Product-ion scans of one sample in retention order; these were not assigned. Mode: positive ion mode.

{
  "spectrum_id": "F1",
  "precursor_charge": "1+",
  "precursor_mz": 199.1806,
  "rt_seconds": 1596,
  "peak_mz": [74.0974,100.0766,111.1177,199.1815,69.0709,116.9723,175.9862,95.0610,55.0554,72.0454,100.1368],
  "i": [1.00,0.34,0.23,0.23,0.22,0.04,0.03,0.03,0.03,0.03,0.02]
}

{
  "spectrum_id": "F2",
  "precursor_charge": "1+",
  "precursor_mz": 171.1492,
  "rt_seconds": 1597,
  "peak_mz": [89.0718,171.1498,72.0454,83.0863,69.0795],
  "i": [1.00,0.94,0.58,0.15,0.02]
}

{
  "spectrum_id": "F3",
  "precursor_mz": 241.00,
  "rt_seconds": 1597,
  "peak_mz": [213.9936,232.0040,223.9784,87.0134],
  "i": [1.00,0.83,0.22,0.15]
}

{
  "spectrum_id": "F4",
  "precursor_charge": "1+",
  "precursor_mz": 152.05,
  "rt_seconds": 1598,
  "peak_mz": [152.0478,59.0741,58.0663,88.1067,125.9852,64.0751,69.9508],
  "i": [1.00,0.38,0.34,0.03,0.02,0.02,0.02]
}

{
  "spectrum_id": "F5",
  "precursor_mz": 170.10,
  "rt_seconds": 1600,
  "peak_mz": [89.0717,170.0972,72.0453,83.0866,109.0652],
  "i": [1.00,0.79,0.46,0.07,0.07]
}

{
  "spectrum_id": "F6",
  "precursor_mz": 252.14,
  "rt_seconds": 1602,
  "peak_mz": [98.9850,104.1077,241.9887,212.9271],
  "i": [1.00,0.40,0.26,0.07]
}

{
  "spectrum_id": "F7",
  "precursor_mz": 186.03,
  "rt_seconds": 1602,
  "peak_mz": [88.0224,163.0182,181.0294,128.9539,98.0762,56.0004],
  "i": [1.00,0.60,0.54,0.10,0.05,0.05]
}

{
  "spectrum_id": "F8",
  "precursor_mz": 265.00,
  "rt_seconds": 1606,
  "peak_mz": [241.9880,223.9774,256.0042,129.0786,79.8723,74.0400,58.9663],
  "i": [1.00,0.37,0.22,0.02,0.02,0.02,0.02]
}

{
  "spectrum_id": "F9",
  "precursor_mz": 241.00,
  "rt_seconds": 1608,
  "peak_mz": [213.9931,232.0036,223.9776],
  "i": [1.00,0.78,0.66]
}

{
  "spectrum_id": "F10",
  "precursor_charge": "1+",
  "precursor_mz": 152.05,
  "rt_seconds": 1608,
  "peak_mz": [152.0479,59.0740,58.0662,88.1067,105.1382],
  "i": [1.00,0.43,0.32,0.03,0.02]
}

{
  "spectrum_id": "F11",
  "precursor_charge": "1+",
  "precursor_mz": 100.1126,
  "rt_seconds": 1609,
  "peak_mz": [83.0864,59.0615,55.0554,100.1128,51.9044],
  "i": [1.00,0.67,0.64,0.11,0.04]
}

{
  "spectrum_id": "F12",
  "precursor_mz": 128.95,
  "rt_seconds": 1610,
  "peak_mz": [128.9540,62.9828,86.0975,55.0553],
  "i": [1.00,0.41,0.03,0.03]
}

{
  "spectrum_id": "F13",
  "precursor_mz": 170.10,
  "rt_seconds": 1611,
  "peak_mz": [89.0719,170.0969,72.0456,83.0866],
  "i": [1.00,0.65,0.51,0.07]
}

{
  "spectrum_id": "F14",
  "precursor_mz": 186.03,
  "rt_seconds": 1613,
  "peak_mz": [88.0224,163.0190,181.0295,83.0865,130.9385],
  "i": [1.00,0.80,0.46,0.08,0.05]
}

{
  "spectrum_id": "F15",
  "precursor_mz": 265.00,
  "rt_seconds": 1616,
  "peak_mz": [241.9879,223.9776,256.0036,57.0739],
  "i": [1.00,0.32,0.29,0.02]
}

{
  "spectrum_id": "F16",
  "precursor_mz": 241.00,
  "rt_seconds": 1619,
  "peak_mz": [213.9935,232.0042,223.9783,82.9895],
  "i": [1.00,0.91,0.42,0.19]
}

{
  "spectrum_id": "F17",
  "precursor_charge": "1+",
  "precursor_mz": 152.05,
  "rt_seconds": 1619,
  "peak_mz": [152.0478,59.0740,58.0662,113.0249,125.0982],
  "i": [1.00,0.33,0.32,0.02,0.02]
}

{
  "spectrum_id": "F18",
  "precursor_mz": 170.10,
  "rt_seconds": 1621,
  "peak_mz": [89.0718,72.0455,170.0968,83.0870,53.9366],
  "i": [1.00,0.64,0.60,0.06,0.04]
}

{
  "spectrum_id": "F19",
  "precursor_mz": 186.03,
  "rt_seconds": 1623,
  "peak_mz": [88.0224,181.0289,163.0185,83.0864,168.9568],
  "i": [1.00,0.84,0.81,0.25,0.07]
}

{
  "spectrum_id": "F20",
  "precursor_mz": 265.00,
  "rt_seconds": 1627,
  "peak_mz": [241.9880,223.9779,256.0038,242.0124,154.1131,60.8991],
  "i": [1.00,0.38,0.32,0.04,0.03,0.02]
}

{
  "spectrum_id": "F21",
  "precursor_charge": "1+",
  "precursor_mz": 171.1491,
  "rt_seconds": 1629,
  "peak_mz": [89.0718,171.1496,72.0453,83.0863],
  "i": [1.00,0.80,0.59,0.09]
}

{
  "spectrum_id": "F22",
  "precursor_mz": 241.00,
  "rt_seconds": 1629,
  "peak_mz": [213.9935,232.0040,223.9781,68.9276,78.9311],
  "i": [1.00,0.73,0.32,0.17,0.15]
}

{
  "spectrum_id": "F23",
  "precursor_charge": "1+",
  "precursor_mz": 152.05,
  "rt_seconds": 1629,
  "peak_mz": [152.0477,59.0740,58.0662,88.1068,87.8673,147.9142],
  "i": [1.00,0.38,0.33,0.03,0.02,0.02]
}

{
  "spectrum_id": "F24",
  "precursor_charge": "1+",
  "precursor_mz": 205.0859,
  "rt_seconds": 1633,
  "peak_mz": [149.0238,57.0709,116.0535,66.5750,65.4440,54.8189],
  "i": [1.00,0.16,0.16,0.04,0.03,0.03]
}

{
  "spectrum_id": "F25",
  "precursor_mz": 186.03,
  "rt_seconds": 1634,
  "peak_mz": [88.0224,163.0187,181.0292,83.0864],
  "i": [1.00,0.96,0.60,0.08]
}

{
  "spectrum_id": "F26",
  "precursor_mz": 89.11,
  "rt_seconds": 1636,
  "peak_mz": [72.0817,70.0660,72.0453,71.0695],
  "i": [1.00,0.68,0.59,0.04]
}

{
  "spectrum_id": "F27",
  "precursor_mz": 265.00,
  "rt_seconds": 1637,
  "peak_mz": [241.9878,265.0034,223.9773,256.0049,178.8522,67.0921],
  "i": [1.00,0.67,0.33,0.24,0.03,0.02]
}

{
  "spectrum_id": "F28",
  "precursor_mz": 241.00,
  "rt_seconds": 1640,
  "peak_mz": [241.0038,213.9931,232.0035,223.9764,166.8603,146.8836],
  "i": [1.00,0.25,0.17,0.12,0.04,0.04]
}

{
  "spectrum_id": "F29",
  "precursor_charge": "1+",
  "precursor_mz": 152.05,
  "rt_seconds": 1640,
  "peak_mz": [152.0477,59.0740,58.0662,148.8278,98.8629,106.8649,125.0100,57.0067],
  "i": [1.00,0.37,0.27,0.02,0.02,0.02,0.02,0.02]
}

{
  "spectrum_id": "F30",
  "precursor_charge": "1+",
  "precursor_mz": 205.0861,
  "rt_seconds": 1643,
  "peak_mz": [149.0238,57.0710,116.0537,121.0891],
  "i": [1.00,0.24,0.10,0.04]
}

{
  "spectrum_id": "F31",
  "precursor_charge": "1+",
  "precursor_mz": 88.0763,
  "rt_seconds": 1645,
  "peak_mz": [88.0766,70.0662,72.0818,72.0454],
  "i": [1.00,0.32,0.10,0.07]
}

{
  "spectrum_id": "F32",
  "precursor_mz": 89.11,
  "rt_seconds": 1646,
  "peak_mz": [72.0818,70.0662,72.0454,71.0695],
  "i": [1.00,0.55,0.53,0.08]
}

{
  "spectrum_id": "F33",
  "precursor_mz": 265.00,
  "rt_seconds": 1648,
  "peak_mz": [241.9881,223.9774,256.0043,237.9941,105.0547,146.1519,241.8747,151.9851,63.9662],
  "i": [1.00,0.40,0.26,0.03,0.03,0.03,0.03,0.03,0.02]
}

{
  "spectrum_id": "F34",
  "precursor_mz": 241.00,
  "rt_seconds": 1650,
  "peak_mz": [213.9933,223.9779,232.0047,176.1339,171.0500],
  "i": [1.00,0.39,0.28,0.17,0.16]
}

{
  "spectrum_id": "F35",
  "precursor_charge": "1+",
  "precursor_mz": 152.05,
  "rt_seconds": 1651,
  "peak_mz": [152.0478,59.0741,58.0662,105.0306,98.9240,102.0490,120.9325,145.9733,50.0226],
  "i": [1.00,0.36,0.29,0.02,0.02,0.02,0.02,0.02,0.01]
}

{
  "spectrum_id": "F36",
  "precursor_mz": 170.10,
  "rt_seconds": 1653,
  "peak_mz": [89.0718,170.0972,72.0455,83.0865,67.0447],
  "i": [1.00,0.66,0.51,0.05,0.05]
}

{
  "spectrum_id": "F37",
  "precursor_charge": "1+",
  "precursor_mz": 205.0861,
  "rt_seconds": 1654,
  "peak_mz": [149.0239,57.0710,116.0537,60.0819],
  "i": [1.00,0.22,0.22,0.05]
}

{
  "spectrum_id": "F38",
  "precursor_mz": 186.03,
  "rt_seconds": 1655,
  "peak_mz": [88.0224,163.0185,181.0293,83.0865,128.9538,144.0260,106.0697],
  "i": [1.00,0.87,0.62,0.11,0.07,0.05,0.05]
}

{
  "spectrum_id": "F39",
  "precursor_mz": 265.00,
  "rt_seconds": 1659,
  "peak_mz": [241.9884,223.9776,256.0040,206.8804,60.9477,107.0701],
  "i": [1.00,0.36,0.32,0.03,0.03,0.03]
}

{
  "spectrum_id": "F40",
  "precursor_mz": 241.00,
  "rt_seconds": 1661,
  "peak_mz": [213.9931,232.0036,71.8836,99.0927,81.0834,84.8868],
  "i": [1.00,0.41,0.21,0.20,0.19,0.18]
}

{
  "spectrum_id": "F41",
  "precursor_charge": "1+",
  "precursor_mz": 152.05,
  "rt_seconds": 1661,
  "peak_mz": [152.0477,59.0741,58.0662,137.6262,79.6330,103.1466],
  "i": [1.00,0.34,0.30,0.03,0.02,0.02]
}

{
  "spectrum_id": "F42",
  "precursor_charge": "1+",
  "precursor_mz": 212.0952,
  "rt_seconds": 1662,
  "peak_mz": [212.0959,90.0920,88.0766,174.9250],
  "i": [1.00,0.13,0.13,0.06]
}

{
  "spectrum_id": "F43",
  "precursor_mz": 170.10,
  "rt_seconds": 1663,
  "peak_mz": [89.0718,170.0972,72.0454,83.0864],
  "i": [1.00,0.61,0.50,0.06]
}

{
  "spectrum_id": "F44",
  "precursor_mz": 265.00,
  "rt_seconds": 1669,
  "peak_mz": [241.9881,223.9780,256.0046,223.9983,214.9771,196.1341,59.0054],
  "i": [1.00,0.37,0.24,0.04,0.03,0.03,0.02]
}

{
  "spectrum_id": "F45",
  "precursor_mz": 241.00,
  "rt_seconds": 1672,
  "peak_mz": [241.0040,232.0045,213.9933,223.9777,98.9724],
  "i": [1.00,0.20,0.20,0.06,0.04]
}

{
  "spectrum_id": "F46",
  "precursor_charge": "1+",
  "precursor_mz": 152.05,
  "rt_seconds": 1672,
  "peak_mz": [152.0477,59.0740,58.0662,88.1066,59.9377,72.9059,71.9127],
  "i": [1.00,0.39,0.30,0.03,0.02,0.02,0.02]
}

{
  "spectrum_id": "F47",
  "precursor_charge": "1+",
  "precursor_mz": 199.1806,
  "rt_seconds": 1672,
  "peak_mz": [74.0974,69.0708,100.0765,199.1813,111.1175,175.9856,106.1348,83.0865],
  "i": [1.00,0.27,0.25,0.18,0.18,0.04,0.02,0.02]
}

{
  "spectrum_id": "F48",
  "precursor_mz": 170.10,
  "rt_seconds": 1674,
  "peak_mz": [89.0718,170.0967,72.0455,83.0864,124.0987],
  "i": [1.00,0.55,0.51,0.07,0.04]
}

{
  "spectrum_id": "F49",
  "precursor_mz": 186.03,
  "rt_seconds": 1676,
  "peak_mz": [163.0186,88.0225,181.0296,104.9215,76.1088,60.9161],
  "i": [1.00,0.98,0.83,0.06,0.05,0.05]
}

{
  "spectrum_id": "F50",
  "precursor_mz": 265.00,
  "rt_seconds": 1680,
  "peak_mz": [241.9882,223.9781,256.0034,172.0179,218.7791,76.9538],
  "i": [1.00,0.35,0.20,0.03,0.03,0.03]
}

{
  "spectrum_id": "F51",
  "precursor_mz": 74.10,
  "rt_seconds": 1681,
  "peak_mz": [74.0974,66.5576,50.4643,63.1694,51.7377],
  "i": [1.00,0.01,0.01,0.01,0.01]
}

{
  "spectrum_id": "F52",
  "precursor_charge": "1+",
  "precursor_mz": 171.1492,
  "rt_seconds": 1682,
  "peak_mz": [89.0718,171.1499,72.0454,83.0863],
  "i": [1.00,0.66,0.47,0.04]
}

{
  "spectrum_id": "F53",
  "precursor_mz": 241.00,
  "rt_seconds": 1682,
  "peak_mz": [213.9935,232.0047,223.9778,95.0759],
  "i": [1.00,0.29,0.25,0.15]
}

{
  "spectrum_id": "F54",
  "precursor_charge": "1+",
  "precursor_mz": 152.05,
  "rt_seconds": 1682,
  "peak_mz": [152.0478,59.0740,58.0662,110.0298,72.8788],
  "i": [1.00,0.41,0.31,0.02,0.02]
}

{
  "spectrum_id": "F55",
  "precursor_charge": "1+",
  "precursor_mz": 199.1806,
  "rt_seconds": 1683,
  "peak_mz": [74.0975,100.0766,199.1817,69.0709,111.1174,157.9745,83.0864,50.0613,65.0620],
  "i": [1.00,0.29,0.21,0.19,0.18,0.04,0.03,0.02,0.02]
}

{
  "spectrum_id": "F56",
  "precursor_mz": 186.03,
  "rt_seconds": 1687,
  "peak_mz": [163.0186,88.0223,181.0293,147.1595],
  "i": [1.00,0.97,0.82,0.06]
}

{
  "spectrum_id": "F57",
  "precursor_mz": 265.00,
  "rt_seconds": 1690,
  "peak_mz": [241.9880,223.9771,256.0037,95.1273,175.9451,106.8739,59.0502],
  "i": [1.00,0.32,0.24,0.03,0.03,0.02,0.02]
}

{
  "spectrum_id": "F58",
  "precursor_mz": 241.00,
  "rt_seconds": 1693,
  "peak_mz": [213.9933,232.0042,232.7439,223.9778,195.0837,65.0484,155.1255,54.0208,58.0416,64.9557,55.9309],
  "i": [1.00,0.69,0.19,0.18,0.17,0.17,0.17,0.14,0.14,0.13,0.13]
}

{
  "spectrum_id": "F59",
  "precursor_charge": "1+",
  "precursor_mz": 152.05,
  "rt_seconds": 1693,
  "peak_mz": [152.0478,59.0740,58.0662,78.9512],
  "i": [1.00,0.38,0.33,0.02]
}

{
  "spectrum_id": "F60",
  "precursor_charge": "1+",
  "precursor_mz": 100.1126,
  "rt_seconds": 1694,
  "peak_mz": [83.0865,59.0615,55.0554,100.1129],
  "i": [1.00,0.78,0.60,0.28]
}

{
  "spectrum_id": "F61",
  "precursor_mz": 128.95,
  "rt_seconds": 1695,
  "peak_mz": [62.9828,69.0709,83.0861,53.0291],
  "i": [1.00,0.07,0.06,0.04]
}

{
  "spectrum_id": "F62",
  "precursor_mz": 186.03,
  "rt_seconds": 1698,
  "peak_mz": [163.0186,88.0224,181.0294,67.0762],
  "i": [1.00,0.87,0.69,0.05]
}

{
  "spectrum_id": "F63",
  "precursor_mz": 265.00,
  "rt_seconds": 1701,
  "peak_mz": [241.9879,265.0039,223.9780,256.0046,214.8156,223.8271,89.9844,73.1006,55.9570],
  "i": [1.00,0.78,0.43,0.25,0.04,0.03,0.03,0.03,0.03]
}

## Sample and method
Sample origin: Bradyrhizobium
MS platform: Q Exactive
Study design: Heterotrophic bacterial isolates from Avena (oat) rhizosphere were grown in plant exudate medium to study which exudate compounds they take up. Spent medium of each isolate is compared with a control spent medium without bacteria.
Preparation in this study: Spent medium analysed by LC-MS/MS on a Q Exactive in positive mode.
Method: Q Exactive, positive mode, LC-MS/MS
Strain: URHA0013
Material: spent medium
Treatment: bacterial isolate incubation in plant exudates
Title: Avena isolates exudates uptake
Repository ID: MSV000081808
